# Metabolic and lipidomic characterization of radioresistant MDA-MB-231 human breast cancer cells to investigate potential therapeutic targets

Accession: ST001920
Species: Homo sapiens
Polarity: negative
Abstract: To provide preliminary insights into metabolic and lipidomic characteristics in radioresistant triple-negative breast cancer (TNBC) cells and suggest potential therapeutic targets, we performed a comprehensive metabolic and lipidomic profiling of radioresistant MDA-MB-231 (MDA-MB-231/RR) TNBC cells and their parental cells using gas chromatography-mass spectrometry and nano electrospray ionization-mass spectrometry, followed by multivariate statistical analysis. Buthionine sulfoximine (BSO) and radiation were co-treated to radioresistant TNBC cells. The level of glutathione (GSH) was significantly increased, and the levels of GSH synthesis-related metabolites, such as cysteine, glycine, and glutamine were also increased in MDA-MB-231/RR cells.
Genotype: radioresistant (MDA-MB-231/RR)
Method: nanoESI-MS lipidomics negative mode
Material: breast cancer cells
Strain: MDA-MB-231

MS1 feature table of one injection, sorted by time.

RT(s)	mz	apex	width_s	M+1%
93	1061.2	2.8e3	3	-
93	635.0	2.8e3	5	-
93	1064.9	2.7e3	5	-
93	718.5	5.2e3	5	-
93	638.2	3.3e3	6	-
93	757.7	3.2e3	4	-
93	611.2	6.0e3	1	-
93	818.4	5.4e3	7	-
93	632.2	4.3e3	5	65
93	630.9	4.2e3	7	-
93	538.5	4.0e3	3	-
93	640.1	3.8e3	9	-
93	628.3	3.4e3	4	-
93	762.7	3.3e3	3	-
93	550.8	3.1e3	6	-
94	748.7	5.5e3	1	50
94	606.1	3.7e3	7	-
94	750.5	3.1e3	2	-
94	789.3	6.7e3	10	-
94	587.9	4.9e3	8	-
94	773.5	3.1e3	1	-
94	533.1	2.9e3	5	-
94	616.3	6.2e3	2	-
94	612.8	5.1e3	10	-
94	598.2	4.3e3	8	-
94	593.3	3.6e3	2	-
94	618.1	3.4e3	6	-
94	581.3	3.3e3	3	-
94	589.5	2.7e3	3	-
94	784.4	4.5e3	1	-
94	805.7	3.7e3	15	-
94	626.2	3.6e3	6	-
94	833.4	3.3e3	5	-
94	834.7	3.3e3	8	-
94	569.1	2.9e3	8	-
94	785.1	5.1e3	2	-
94	552.3	3.7e3	3	-
94	510.7	3.5e3	3	-
94	763.2	3.0e3	5	-
94	568.4	4.7e3	2	-
